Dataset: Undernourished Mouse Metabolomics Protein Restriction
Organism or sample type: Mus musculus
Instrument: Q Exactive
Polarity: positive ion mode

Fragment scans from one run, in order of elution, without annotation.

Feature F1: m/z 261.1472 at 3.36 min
mz: 86.0972; 84.0451; 132.1031; 261.1469; 167.0829; 130.0513; 56.0503; 104.0538; 198.1134; 150.0596
RA: 100; 90; 61; 26; 18; 13; 12; 12; 10; 10

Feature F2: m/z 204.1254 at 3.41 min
mz: 109.0658; 169.0873; 123.0815; 81.0706; 187.0983; 111.0450; 151.0763; 141.0920; 94.9202
RA: 100; 81; 34; 29; 17; 14; 11; 11; 6

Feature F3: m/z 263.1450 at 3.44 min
mz: 86.0972; 150.0598; 70.0659; 263.1450; 104.0538; 133.0329
RA: 100; 13; 13; 11; 5; 2

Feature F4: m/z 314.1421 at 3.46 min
mz: 268.0992; 212.1085; 286.1095; 70.0658; 184.1138; 72.0814; 169.1360; 197.1300; 314.1417; 117.9125
RA: 100; 14; 12; 11; 8; 4; 3; 3; 2; 2

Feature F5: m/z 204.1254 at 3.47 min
mz: 109.0659; 169.0875; 123.0814; 81.0707; 111.0449; 127.0762; 187.0981; 141.0926; 139.9829; 95.0867
RA: 100; 78; 26; 22; 10; 8; 7; 7; 5; 5

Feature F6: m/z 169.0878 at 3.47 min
mz: 109.0658; 81.0707; 123.0815; 95.0863; 111.0453; 141.0559; 79.0550; 169.0882; 151.0769; 141.1396
RA: 100; 61; 59; 20; 17; 16; 16; 10; 6; 6

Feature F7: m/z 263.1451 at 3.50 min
mz: 86.0972; 189.0756; 104.0537; 150.0598; 56.0503; 263.1447; 147.0648; 133.0850; 70.0659; 146.0617
RA: 100; 18; 17; 16; 13; 12; 8; 7; 6; 6

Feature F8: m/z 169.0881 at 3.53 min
mz: 109.0659; 123.0817; 81.0707; 79.0551; 141.0559; 111.0451; 95.0865; 169.0874; 126.0328; 109.0291
RA: 100; 59; 49; 15; 14; 12; 10; 6; 6; 4

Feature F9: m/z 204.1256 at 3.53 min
mz: 109.0659; 169.0876; 123.0816; 81.0706; 187.0983; 111.0451; 141.0924; 127.0768; 79.0553; 99.0818
RA: 100; 82; 31; 25; 11; 10; 10; 7; 5; 4

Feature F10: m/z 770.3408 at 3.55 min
mz: 86.0972; 672.3633; 84.0451; 115.0514; 198.0894; 553.3030; 181.0624; 120.0667; 226.0841; 87.0563
RA: 100; 29; 26; 18; 15; 11; 11; 9; 9; 8

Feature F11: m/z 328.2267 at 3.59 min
mz: 86.0973; 116.0717; 72.0815; 185.1665; 70.0658; 213.1621; 164.0944; 70.0692; 69.0705; 120.0819
RA: 100; 99; 39; 37; 33; 32; 10; 6; 6; 5

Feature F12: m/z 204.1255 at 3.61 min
mz: 109.0659; 169.0876; 123.0817; 81.0707; 187.0983; 141.0922; 111.0448; 127.0763; 159.1029; 108.1405
RA: 100; 67; 29; 22; 14; 10; 9; 7; 7; 5

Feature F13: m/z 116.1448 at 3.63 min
mz: 116.1445; 74.0971; 70.0658; 98.0973; 72.0815; 74.9381; 72.0451; 57.0708
RA: 100; 45; 37; 4; 3; 1; 1; 1

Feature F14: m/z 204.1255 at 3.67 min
mz: 109.0659; 169.0877; 123.0817; 81.0706; 187.0986; 141.0929; 111.0451; 79.0551; 126.0563; 174.1009
RA: 100; 68; 36; 33; 16; 9; 6; 6; 6; 6

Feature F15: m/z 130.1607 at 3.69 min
mz: 130.1603; 88.1129; 87.0049; 74.0243; 57.0706; 74.0971; 77.9996; 84.0815; 89.9407; 84.0453
RA: 100; 34; 12; 10; 10; 10; 5; 5; 4; 4

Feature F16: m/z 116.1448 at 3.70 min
mz: 116.1445; 74.0971; 70.0658; 98.0972; 74.9383; 72.0813; 72.0450; 58.0659; 60.0453; 81.0703
RA: 100; 43; 13; 5; 3; 2; 2; 1; 1; 1

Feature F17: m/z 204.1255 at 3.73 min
mz: 109.0658; 169.0875; 123.0815; 81.0706; 141.0926; 187.0985; 111.0451; 99.0814; 127.0765; 89.0230
RA: 100; 69; 29; 24; 13; 12; 9; 4; 4; 3

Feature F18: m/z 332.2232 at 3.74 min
mz: 173.1301; 201.1253; 72.0815; 74.0608; 101.0719; 259.1933; 128.1088; 203.1289; 86.0972; 139.1132
RA: 100; 46; 38; 25; 24; 17; 15; 15; 10; 9

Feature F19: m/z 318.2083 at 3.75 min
mz: 159.1143; 72.0815; 187.1094; 60.0452; 86.0972; 114.0924; 87.0561; 173.1298; 201.1257; 132.1027
RA: 100; 63; 41; 25; 24; 18; 16; 7; 5; 3

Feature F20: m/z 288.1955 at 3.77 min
mz: 129.1035; 72.0815; 157.0987; 86.0972; 132.1031; 55.0550; 143.1190; 171.1141
RA: 100; 96; 41; 28; 16; 4; 4; 2

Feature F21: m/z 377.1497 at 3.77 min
mz: 377.1487; 243.0897; 172.0884; 69.0342; 216.0779; 57.0342; 99.0451; 198.0686; 200.0839; 61.0290
RA: 100; 67; 26; 15; 14; 11; 8; 7; 5; 5

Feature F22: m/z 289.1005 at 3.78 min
mz: 289.0997; 72.0815; 129.1035; 86.0973; 157.0987; 130.1070; 132.1031; 243.0939; 73.0848; 271.0881
RA: 100; 23; 22; 8; 7; 4; 3; 3; 2; 2

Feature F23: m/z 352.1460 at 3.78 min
mz: 120.0126; 74.0065; 352.1467; 334.1367; 298.1139; 252.1070; 88.0402; 149.0976; 79.0548; 136.0766
RA: 100; 35; 20; 18; 11; 9; 9; 9; 6; 6

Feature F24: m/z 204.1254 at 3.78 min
mz: 109.0659; 169.0876; 123.0816; 81.0707; 111.0452; 187.0984; 141.0923; 99.0812; 127.0768; 79.0548
RA: 100; 67; 32; 26; 8; 7; 7; 4; 4; 4

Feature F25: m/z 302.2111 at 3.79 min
mz: 72.0815; 143.1192; 171.1143; 86.0973; 132.1030; 55.0550; 157.1349; 173.8967; 133.0859
RA: 100; 71; 48; 22; 9; 5; 4; 2; 2

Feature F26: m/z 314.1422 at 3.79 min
mz: 268.0992; 286.1110; 212.1089; 184.1141; 314.1414; 70.0657
RA: 100; 11; 11; 8; 3; 2

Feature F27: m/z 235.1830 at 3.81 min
mz: 86.0972; 235.1834; 173.0822; 111.0451; 217.1083; 83.0498; 101.0607; 55.0550; 58.0659; 155.0717
RA: 100; 23; 11; 8; 8; 7; 6; 5; 5; 5

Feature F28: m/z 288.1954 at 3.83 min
mz: 129.1035; 72.0815; 157.0987; 86.0971; 132.1028; 189.1258; 55.0550; 278.1379; 96.8973; 95.0524
RA: 100; 94; 34; 27; 17; 6; 5; 3; 3; 3

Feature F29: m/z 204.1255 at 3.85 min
mz: 109.0659; 169.0875; 123.0817; 81.0706; 187.0983; 141.0924; 111.0451; 127.0767; 99.0817; 95.0863
RA: 100; 71; 31; 24; 12; 10; 6; 5; 4; 4

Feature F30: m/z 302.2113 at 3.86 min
mz: 72.0815; 171.1143; 143.1191; 86.0972; 159.0934; 132.1031; 203.1412; 132.0818; 55.0550; 285.1258
RA: 100; 54; 50; 24; 19; 12; 10; 9; 8; 7
